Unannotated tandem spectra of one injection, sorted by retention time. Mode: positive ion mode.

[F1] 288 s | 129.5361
55.0161 702
55.9807 267
56.9418 604
56.9655 653
67.0549 52
71.9268 240
79.0154 200
79.9542 550
84.9600 999
85.0106 422
86.0136 554
89.0661 92
95.0463 430
96.9341 255
97.0036 786
100.9305 484
100.9511 221
101.0089 117
109.0261 131
111.0099 53
111.0429 264
112.0304 299
122.9321 120
127.9970 435

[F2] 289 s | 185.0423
60.9841 172
84.9578 159
105.1442 47
118.9760 237
120.9519 468
121.0081 436
121.9249 65
122.9689 800
122.9970 45
124.9701 154
134.9404 212
135.0132 216
136.9825 999
137.0313 31
137.1061 123
137.1251 140
152.9808 879
153.0048 66
153.9821 145
166.9608 275
166.9939 555
169.9910 83
174.8768 233
175.8864 258

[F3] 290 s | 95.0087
75.0002 38
76.9272 110
76.9976 209
92.9930 266
93.0302 11
95.0090 999

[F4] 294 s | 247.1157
84.9595 64
85.0379 159
102.0560 50
136.9263 122
144.9838 41
145.0136 66
146.0794 54
157.0360 65
171.0985 39
178.8799 77
180.8884 64
182.9617 67
183.1097 31
196.8593 74
196.9014 60
196.9841 42
210.8977 67
214.9168 62
215.0905 999
229.1053 61
247.1161 148

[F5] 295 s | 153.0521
56.9636 257
74.9282 423
84.9592 623
88.9512 737
90.9926 504
91.0013 331
93.0713 307
102.9438 456
102.9968 310
103.0196 40
104.0101 245
104.9571 307
106.9520 484
107.0244 99
114.9570 396
120.9543 432
121.0051 999
121.0357 49
122.9699 610
135.0200 273
148.9605 190
153.0505 89

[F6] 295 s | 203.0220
76.9276 90
84.9601 94
124.9288 63
136.9828 74
139.0050 58
152.9770 96
170.8511 48
170.9190 182
170.9897 300
179.9770 36
185.0056 876
185.1015 34
186.0714 39
203.0193 999

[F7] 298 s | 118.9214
62.9820 102
68.9827 61
80.9950 49
84.9600 80
86.9636 104
90.9030 149
90.9790 40
90.9886 49
101.0086 999
118.9212 299

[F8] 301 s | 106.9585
59.0074 594
60.9737 44
74.9311 999
75.0017 787
77.0174 203
78.9839 202
88.9524 145
89.0190 274

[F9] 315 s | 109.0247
58.9513 51
68.9258 16
76.9281 402
76.9536 14
76.9937 19
78.9247 18
79.0126 99
84.9594 38
90.9798 215
93.0079 87
93.0247 22
109.0243 999

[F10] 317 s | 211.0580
68.9818 203
80.9485 111
84.9596 999
88.9550 95
90.9741 108
110.0604 108
111.0101 217
112.9891 143
115.9202 424
129.0242 161
134.9698 272
138.0622 81
138.9625 96
146.9610 362
149.9388 90
164.9862 77
166.9433 78
171.0273 210
172.9367 186
173.0531 278
178.9647 230
179.0108 86
192.9377 317
192.9620 197
192.9917 241
206.8955 129
208.8647 102
211.0588 530

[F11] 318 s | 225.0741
56.9629 260
84.9594 999
112.9663 466
129.0235 341
132.8818 337
137.0550 397
141.0525 202
148.9273 289
156.9573 267
160.9360 568
161.9289 292
162.9538 391
163.0408 145
174.9377 228
178.9192 401
178.9476 558
178.9869 517
179.0675 339
179.8876 785
179.9245 339
180.8889 451
188.9081 152
189.9315 79
191.0017 228
192.9384 475
194.0823 75
206.9503 345
207.1039 199

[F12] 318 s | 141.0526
64.9958 515
65.0131 82
76.9271 999
76.9959 380
78.9821 398
105.0708 615
105.1092 34
108.9367 280
109.0223 864
118.9168 545
122.9131 514
122.9455 455
122.9952 85

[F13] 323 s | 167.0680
68.9813 106
81.0441 91
84.9601 999
88.0008 62
88.9539 227
91.0012 103
97.0608 53
102.9319 63
104.9458 155
104.9666 201
105.0115 124
106.9733 494
116.9280 75
118.9603 41
119.0074 160
120.9540 760
122.0641 81
135.0188 79
136.9351 137
136.9861 383
137.0319 58
138.9637 325
148.9530 94

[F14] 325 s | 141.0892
55.0512 261
69.0329 235
76.9300 711
79.0119 796
90.9790 999
95.0087 489
96.9949 694
98.9912 201
122.9121 721
122.9497 208

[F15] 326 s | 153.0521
55.9444 109
70.9822 271
74.9315 305
88.9528 999
88.9823 107
90.9959 724
91.0315 52
92.9514 303
92.9766 118
105.0095 590
105.0323 46
121.0081 137
122.9736 364
134.9428 523
136.9309 160

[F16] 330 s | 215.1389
62.0218 112
68.9808 69
83.0830 151
84.9599 693
96.9545 62
118.9184 189
124.0720 86
125.0263 129
133.0622 243
136.9317 999
138.9135 80
140.9169 596
145.0591 80
150.8661 66
151.0250 87
153.0373 115
154.8976 60
166.9741 100
169.0277 124
170.9320 158
178.9767 173
179.9724 65
182.8698 99
182.9048 87
184.9310 73
187.0410 100
196.9863 104
211.8882 114

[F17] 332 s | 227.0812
84.9605 999
84.9881 46
96.0037 260
110.9408 73
124.0727 53
132.9539 180
133.9099 114
136.9304 72
147.0241 30
149.9553 270
150.9129 132
152.9474 33
154.0626 389
176.9254 347
181.0199 36
181.8067 83
181.9376 52
190.9218 224
191.0253 131
194.9395 196
208.8797 290
209.0744 111
227.0785 551

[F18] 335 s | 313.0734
100.9927 35
145.0171 35
189.0442 293
233.0701 452
277.0961 999

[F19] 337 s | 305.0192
70.0643 81
80.9659 35
84.9621 39
124.9920 46
126.9699 37
150.9689 254
152.9477 49
153.0204 92
155.0029 56
157.1109 64
166.9646 81
169.0172 390
172.9464 32
179.0045 45
183.0503 47
194.0394 41
197.0126 852
198.9902 186
215.0195 56
256.0448 36
259.0131 44
261.1328 81
268.9178 70
273.0952 103
287.1288 999
287.3215 34

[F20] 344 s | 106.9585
59.0070 456
65.9786 31
70.9812 112
74.9304 683
75.0017 999
77.0197 123
78.9951 57
83.9763 92
84.9598 56
88.9641 35
89.0162 120
90.9971 33

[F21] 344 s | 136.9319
50.0152 40
76.9307 85
88.9939 39
92.9614 32
101.0035 23
103.0113 38
108.9839 11
119.0068 13
119.0495 57
123.0030 75
136.9312 999

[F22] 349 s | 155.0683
58.9522 36
64.9971 57
68.9807 40
72.9342 87
75.0032 88
76.9986 192
78.9829 73
82.9789 49
84.9609 32
88.9963 70
90.9029 217
90.9796 228
95.0084 999
106.9517 92
109.0138 72
109.1016 38
112.9455 99
113.0152 56
118.9185 260
124.9369 34
124.9650 115
132.9030 45
136.9308 317

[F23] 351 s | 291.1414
84.9592 33
173.0280 63
178.9733 87
185.0294 89
186.8259 32
190.9284 47
195.0300 50
195.8858 131
217.0940 36
222.9185 80
226.9448 48
233.8249 45
240.8813 58
241.8893 71
254.9271 59
259.0511 32
259.1152 999
259.7980 42
260.2292 32
291.1429 841

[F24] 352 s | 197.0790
61.0416 19
100.0334 7
129.0220 71
129.0439 9
135.0786 47
150.9578 124
151.0058 6
164.9169 81
164.9569 102
164.9699 90
165.0284 9
165.9817 34
166.9599 9
178.9085 28
179.0374 15
197.0795 999

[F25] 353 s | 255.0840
82.9429 176
84.9593 344
113.0924 93
127.0502 115
130.8901 131
136.9335 199
139.0076 129
141.0900 280
152.0253 111
156.9560 112
158.9767 60
160.8982 240
178.9969 83
186.1005 78
190.9050 125
190.9313 93
195.1000 57
204.8846 177
204.9492 257
208.9391 314
208.9785 298
209.0793 999
209.1321 304
211.1030 313
216.9408 100
218.9423 157
237.1659 65
255.0822 544

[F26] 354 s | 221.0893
68.8797 58
84.9602 636
92.9785 294
109.8891 79
113.9857 440
115.0373 185
120.9528 548
128.9817 32
132.9696 96
138.9340 33
139.0021 61
152.9008 261
154.9535 43
157.0491 61
170.9471 244
174.8766 190
176.9246 73
185.9667 40
186.9338 133
188.8181 84
188.9128 283
188.9600 66
198.9710 319
202.9114 195
203.0254 263
221.0875 999

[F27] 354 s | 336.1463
84.0807 18
102.0918 32
155.0684 28
160.9895 400
176.1632 37
198.1472 419
199.1507 46
206.0439 17
238.8128 16
241.8405 23
260.1173 15
267.9221 36
282.8785 18
304.1423 18
318.8919 16
336.1469 999

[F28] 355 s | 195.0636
84.9590 999
86.0944 105
86.9549 125
118.9463 71
130.9980 138
133.0078 111
134.9418 83
142.9457 92
145.0050 89
147.0152 33
148.9584 142
159.9318 33
162.9577 83
163.0190 62
180.0978 93

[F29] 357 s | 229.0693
59.0463 135
137.0258 80
137.1698 30
152.8659 99
152.9461 187
152.9783 14
162.9342 76
164.8963 77
169.0498 91
180.9876 31
182.9334 188
182.9562 36
196.9300 103
229.0680 999

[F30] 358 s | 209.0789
84.9596 212
85.0746 16
114.9131 141
128.9413 42
129.0133 100
156.9578 152
157.9924 394
158.0362 23
158.9769 211
159.0108 160
161.0369 159
162.9039 166
163.0120 112
172.9320 367
181.0832 87
190.9404 449
191.0458 164
196.9170 47
209.0776 999

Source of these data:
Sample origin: Mus musculus
Mass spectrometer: 6545 Q-TOF LC/MS
Treatment: LPS-induced ARDS, no EV
Material: bronchoalveolar lavage fluid
Latitude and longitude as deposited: 40.00 N, 83.02 W
Extract: chloroform-methanol-water (1:3:1)
Health: ARDS model
Title: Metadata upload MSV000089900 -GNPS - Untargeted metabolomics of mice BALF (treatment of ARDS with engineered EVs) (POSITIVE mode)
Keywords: BALF, Mouse, ARDS, Extracellular vesicles
MassIVE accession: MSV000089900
